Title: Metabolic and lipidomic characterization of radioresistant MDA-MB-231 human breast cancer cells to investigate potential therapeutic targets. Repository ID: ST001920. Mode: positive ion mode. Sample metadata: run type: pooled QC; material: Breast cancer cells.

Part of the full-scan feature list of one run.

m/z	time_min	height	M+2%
595.9	0.34	2.2e4	-
672.0	0.34	1.7e4	-
838.1	0.34	1.7e4	-
790.6	0.34	2.2e4	-
821.1	0.34	2.1e4	-
532.4	0.34	2.0e4	-
1044.4	0.34	1.9e4	-
1169.0	0.34	1.7e4	-
1007.5	0.34	1.7e4	-
744.4	0.34	1.6e4	-
895.9	0.34	2.5e4	-
814.9	0.34	2.4e4	-
704.7	0.34	1.8e4	-
1014.3	0.34	2.6e4	-
733.8	0.34	2.6e4	-
744.4	0.34	2.2e4	-
793.5	0.34	1.8e4	-
817.9	0.34	2.9e4	-
1008.8	0.34	2.5e4	-
585.1	0.34	2.2e4	-
791.1	0.34	1.9e4	-
763.0	0.34	1.8e4	-
807.9	0.34	1.6e4	-
586.0	0.34	1.6e4	-
943.9	0.35	2.0e4	-
625.2	0.35	1.9e4	-
684.0	0.35	1.9e4	-
1072.0	0.35	1.6e4	-
1009.9	0.35	2.9e4	-
684.1	0.35	2.2e4	-
796.6	0.35	2.1e4	-
685.3	0.35	1.9e4	-
793.2	0.35	1.8e4	-
480.6	0.35	1.8e4	-
693.3	0.35	1.6e4	-
1041.8	0.35	1.6e4	-
774.4	0.35	2.3e4	-
986.4	0.35	2.0e4	-
795.5	0.35	2.0e4	-
718.6	0.35	2.0e4	-
733.5	0.35	3.3e4	-
895.3	0.35	2.6e4	-
508.6	0.35	2.2e4	-
1168.4	0.35	1.9e4	-
1033.2	0.35	1.9e4	-
782.2	0.35	1.7e4	-
763.6	0.35	1.6e4	-
1037.6	0.35	2.4e4	-
748.2	0.35	2.3e4	-
822.7	0.35	2.2e4	-
593.5	0.35	2.1e4	-
769.5	0.35	2.0e4	-
703.6	0.35	1.9e4	-
624.4	0.35	1.9e4	-
600.3	0.35	1.7e4	-
677.0	0.35	1.6e4	-
794.4	0.35	1.6e4	-
608.9	0.36	3.0e4	-
627.2	0.36	2.0e4	-
686.1	0.36	1.9e4	-
719.9	0.36	1.8e4	-
811.7	0.36	1.8e4	-
1015.3	0.36	1.6e4	-
762.5	0.36	3.3e4	-
718.3	0.36	2.7e4	-
592.7	0.36	2.7e4	-
704.5	0.36	2.2e4	-
1038.2	0.36	1.8e4	-
585.6	0.36	1.6e4	-
785.0	0.36	2.9e4	-
759.3	0.36	2.8e4	-
592.8	0.36	2.8e4	-
776.4	0.36	2.4e4	-
792.6	0.36	2.4e4	-
1043.5	0.36	2.1e4	-
504.6	0.36	2.1e4	-
687.9	0.36	1.9e4	-
1169.4	0.36	1.9e4	-
813.8	0.36	1.7e4	-
533.1	0.36	1.6e4	-
611.1	0.36	2.6e4	-
564.2	0.36	2.5e4	-
522.5	0.36	2.4e4	-
706.5	0.36	2.1e4	-
832.9	0.36	1.9e4	-
772.5	0.36	1.7e4	-
616.4	0.36	1.6e4	-
812.6	0.36	1.6e4	-
832.9	0.36	2.8e4	-
703.1	0.36	2.1e4	-
816.0	0.36	2.0e4	-
896.9	0.36	2.0e4	-
824.2	0.36	1.9e4	-
685.1	0.36	1.8e4	-
776.5	0.36	1.7e4	-
773.1	0.36	1.6e4	-
627.1	0.37	2.3e4	-
576.7	0.37	2.3e4	-
1010.2	0.37	3.4e4	-
768.5	0.37	2.8e4	-
